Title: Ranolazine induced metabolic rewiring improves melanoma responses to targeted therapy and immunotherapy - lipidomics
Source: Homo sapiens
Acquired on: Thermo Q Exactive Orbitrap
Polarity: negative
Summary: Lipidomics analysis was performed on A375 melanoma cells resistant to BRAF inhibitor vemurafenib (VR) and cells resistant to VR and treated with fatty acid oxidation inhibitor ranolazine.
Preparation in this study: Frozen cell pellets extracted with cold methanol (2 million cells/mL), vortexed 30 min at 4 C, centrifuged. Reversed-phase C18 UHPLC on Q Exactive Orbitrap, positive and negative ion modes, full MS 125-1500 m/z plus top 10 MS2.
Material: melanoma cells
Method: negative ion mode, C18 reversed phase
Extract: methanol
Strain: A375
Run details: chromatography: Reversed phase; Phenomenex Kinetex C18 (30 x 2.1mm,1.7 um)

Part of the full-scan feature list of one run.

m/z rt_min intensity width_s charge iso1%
922.6543 3.37 3.2e5 8 1 51
1132.7728 3.37 3.0e5 6 1 50
581.5277 3.37 2.9e5 5 - -
688.5287 3.37 2.7e5 8 - -
816.6133 3.37 2.6e5 10 1 39
1166.7791 3.37 2.0e5 6 - -
593.3731 3.37 1.9e5 19 - -
1496.1106 3.37 1.8e5 8 - -
744.5555 3.39 2.0e7 8 1 47
770.5708 3.39 1.7e6 8 1 45
764.5594 3.39 1.2e6 7 1 44
714.5450 3.39 1.0e6 8 1 40
834.6191 3.39 8.1e5 12 1 38
898.6534 3.39 4.9e5 9 1 46
701.5584 3.39 2.5e5 5 - -
451.4524 3.39 2.3e5 11 - -
663.6310 3.39 2.2e5 9 - -
395.3896 3.39 2.2e5 9 - -
782.5701 3.39 2.0e5 8 1 44
806.6283 3.41 2.2e6 8 1 47
830.6293 3.41 1.3e6 10 1 45
860.6388 3.41 7.4e5 8 1 43
625.5055 3.41 4.9e5 5 1 43
633.6199 3.41 4.1e5 7 - -
758.5711 3.41 3.8e5 7 1 53
886.6559 3.41 2.8e5 7 1 39
1030.7420 3.41 2.6e5 6 1 70
740.5608 3.41 2.1e5 7 1 46
465.4679 3.41 2.0e5 10 - -
778.5739 3.43 6.0e6 7 - -
728.5607 3.43 3.7e6 7 1 49
845.6760 3.43 1.7e6 7 1 42
702.5438 3.43 1.6e6 8 - -
832.6450 3.43 9.9e5 7 - -
651.5211 3.43 6.6e5 5 1 44
796.5869 3.43 3.2e5 10 1 27
882.6601 3.43 2.9e5 9 1 55
792.6147 3.43 2.2e5 8 - -
871.6922 3.44 7.5e6 9 1 56
874.6566 3.44 1.1e6 7 1 53
1194.8101 3.44 9.6e5 6 1 73
857.6775 3.44 7.2e5 10 1 55
754.5760 3.44 6.1e5 7 1 46
849.6385 3.44 5.8e5 8 1 26
1134.7880 3.44 2.8e5 7 1 66
797.6514 3.44 2.5e5 7 1 47
623.5739 3.45 6.2e6 3 1 43
626.5484 3.45 1.5e6 3 1 37
868.6892 3.45 8.2e5 4 - -
900.6707 3.45 6.1e5 7 1 56
772.5861 3.45 6.0e5 5 1 46
798.6029 3.45 5.4e5 6 1 58
677.5370 3.45 3.9e5 3 1 43
823.5809 3.45 3.1e5 15 - -
609.5587 3.45 3.0e5 3 - -
842.6723 3.45 2.6e5 2 - -
647.5846 3.45 2.5e5 3 - -
639.5216 3.45 2.4e5 6 1 34
705.6766 3.45 1.9e5 7 - -
742.5749 3.46 2.7e5 3 1 46
847.6886 3.46 1.8e5 6 - -
665.5374 3.46 1.8e5 6 - -
780.5888 3.47 1.0e6 7 1 43
859.6937 3.47 8.5e5 6 1 50
729.5910 3.47 4.7e5 3 - -
1032.7578 3.47 3.4e5 5 1 57
885.7103 3.47 3.0e5 6 1 61
926.6863 3.47 2.4e5 6 - -
493.4996 3.47 2.0e5 10 1 41
972.7364 3.47 1.8e5 4 1 65
627.5215 3.48 2.7e6 4 1 44
653.5372 3.48 2.1e6 4 1 41
1422.9542 3.48 2.1e5 5 - -
703.5525 3.49 3.0e6 5 1 49
730.5747 3.49 7.6e5 5 - -
834.6599 3.49 4.3e5 5 1 58
678.6052 3.49 3.0e5 5 1 43
873.7072 3.50 4.0e6 5 1 53
679.5527 3.50 1.2e6 5 1 47
704.6207 3.50 1.0e6 4 1 46
756.5918 3.50 8.0e5 5 1 46
1397.9499 3.50 5.4e5 5 1 86
707.5958 3.50 3.9e5 3 - -
675.6669 3.50 2.8e5 9 - -
1447.9660 3.50 2.7e5 6 1 84
1421.9509 3.50 2.4e5 5 - -
899.7246 3.50 1.8e5 4 - -
1423.9661 3.51 1.1e6 5 1 90
902.6867 3.51 5.5e5 5 1 52
876.6776 3.51 4.5e5 4 1 52
782.6076 3.51 2.8e5 6 1 56
667.5531 3.51 2.3e5 6 1 43
507.5149 3.51 1.9e5 11 1 43
1449.9815 3.53 1.0e6 5 1 76
870.7072 3.53 8.0e5 4 - -
651.6057 3.53 6.0e5 4 1 34
928.7026 3.53 5.5e5 5 1 57
826.6341 3.53 4.8e5 5 1 57
800.6186 3.53 4.2e5 4 1 49
1373.9491 3.53 3.5e5 5 1 79
1411.9663 3.53 3.2e5 5 1 82
655.5526 3.55 1.1e7 4 1 42
1425.9812 3.55 2.3e6 4 1 80
1399.9646 3.55 9.6e5 5 1 85
1437.9813 3.55 4.1e5 4 1 83
692.6209 3.55 4.0e5 6 1 47
641.5371 3.55 3.6e5 4 1 41
1475.9962 3.55 3.4e5 5 - -
731.5803 3.55 3.2e5 7 1 50
1387.9653 3.55 2.2e5 4 1 72
887.7283 3.55 1.8e5 4 - -
757.6243 3.55 1.8e5 4 - -
706.6363 3.56 4.1e6 4 1 52
1451.9968 3.56 3.0e6 4 1 87
1375.9656 3.56 1.6e6 4 1 84
681.5682 3.56 9.3e5 3 1 33
1439.9965 3.56 9.3e5 4 1 85
709.6111 3.56 9.0e5 3 1 45
680.6206 3.56 7.2e5 4 1 47
1478.0108 3.56 6.0e5 5 1 75
646.6142 3.56 5.7e5 4 1 43
1413.9805 3.56 5.4e5 5 1 84
1349.9488 3.56 3.2e5 4 - -
631.5086 3.56 3.1e5 3 - -
717.7136 3.56 2.9e5 7 1 50
784.6227 3.56 2.6e5 4 1 54
682.5927 3.56 2.5e5 3 - -
1401.9802 3.57 1.9e6 5 1 81
690.6413 3.57 3.1e5 5 1 53
617.4830 3.57 2.9e5 20 1 51
862.6919 3.57 2.7e5 5 - -
535.5463 3.57 2.5e5 7 - -
1466.0115 3.57 2.0e5 5 - -
1415.9958 3.59 6.6e5 5 1 82
828.6496 3.59 6.5e5 6 1 57
694.6367 3.59 5.9e5 5 1 41
1389.9799 3.59 5.4e5 5 1 89
305.1976 3.59 3.4e5 48 - -
720.6523 3.59 2.5e5 3 1 51
888.7066 3.59 2.3e5 7 1 63
904.7019 3.59 2.1e5 7 1 49
1403.9966 3.60 7.7e6 4 1 87
1377.9772 3.60 7.5e5 6 1 65
714.5030 3.60 5.1e5 3 2 66
930.7175 3.60 4.2e5 7 1 59
156.0035 3.60 2.5e5 4 - -
156.1150 3.60 2.2e5 4 - -
549.5620 3.60 1.8e5 7 - -
683.5837 3.61 1.1e7 3 1 45
1430.0125 3.61 7.4e6 4 1 86
701.4949 3.61 3.4e5 4 2 82
659.5398 3.61 3.0e5 6 1 42
669.5683 3.61 2.8e5 4 1 55
956.7335 3.61 2.4e5 6 1 63
158.8942 3.61 2.4e5 4 - -
159.0057 3.61 2.1e5 4 - -
708.6516 3.62 3.4e6 4 1 50
1418.0117 3.62 9.5e5 4 1 83
1444.0267 3.62 5.8e5 5 1 79
711.6240 3.62 5.4e5 6 1 45
648.6293 3.62 4.5e5 4 1 45
734.6678 3.62 2.7e5 3 1 49
641.5732 3.62 2.0e5 9 1 48
701.5951 3.62 5.4e5 16 1 53
759.7605 3.62 2.1e5 6 1 51
1432.0242 3.63 4.4e6 5 1 68
1458.0404 3.63 1.9e6 5 1 73
692.6568 3.63 4.1e5 3 1 49
715.5088 3.63 2.3e5 6 2 67
722.6677 3.64 2.5e5 3 1 42
1446.0386 3.65 2.9e5 5 1 62
1460.0537 3.65 6.8e5 5 1 49
577.5935 3.65 1.7e5 6 1 49
591.6093 3.65 1.7e5 6 1 44
932.7322 3.66 1.8e5 4 1 50
863.6942 3.69 4.9e5 3 1 70
862.6876 3.77 1.8e5 3 - -
140.0708 3.88 2.0e5 50 - -
215.0924 3.93 2.6e5 101 - -
311.1694 3.93 2.5e5 59 - -
271.1193 3.93 1.9e5 87 - -
265.1486 3.94 2.4e5 71 1 17
273.1350 3.94 2.2e5 91 - -
241.1084 3.94 2.1e5 94 - -
245.1033 3.94 2.0e5 69 - -
146.9652 3.94 3.6e5 14 - -
173.0450 3.94 2.9e5 64 - -
184.0974 3.94 2.2e5 84 - -
325.1850 3.95 2.5e5 60 1 19
390.3133 4.01 3.0e5 56 1 13
166.0867 4.27 6.6e5 2 1 10
230.1399 4.27 5.3e5 2 - -
170.1180 4.27 2.1e5 56 - -
148.0760 4.27 2.0e5 2 - -
158.9747 4.32 1.6e6 7 - -
197.8076 4.33 3.5e5 29 - -
818.5935 4.34 5.4e5 4 1 48
821.5679 4.34 2.3e5 5 1 45
844.6092 4.34 2.3e5 4 1 49
742.5410 4.34 1.9e5 4 1 44
744.5563 4.34 1.7e5 4 1 52
885.5519 4.35 1.9e5 5 1 47
195.8105 4.36 2.7e5 28 - -
435.2032 4.47 4.2e5 64 - -
287.9949 4.47 2.2e5 64 - -
317.1611 4.47 1.9e5 90 - -
259.1190 4.70 1.8e5 111 1 11
243.8996 4.73 5.5e5 4 - -
245.8950 4.73 2.0e5 4 - -
217.0030 4.73 7.8e5 3 1 8
234.9759 4.73 5.6e5 4 1 6
231.0874 4.73 2.2e5 10 1 11
201.0252 4.74 1.7e5 3 1 12
158.9747 4.75 1.3e6 3 - -
158.9746 4.76 1.4e6 4 1 3
389.2912 4.85 1.8e6 9 1 23
417.3225 4.85 1.6e6 9 1 27
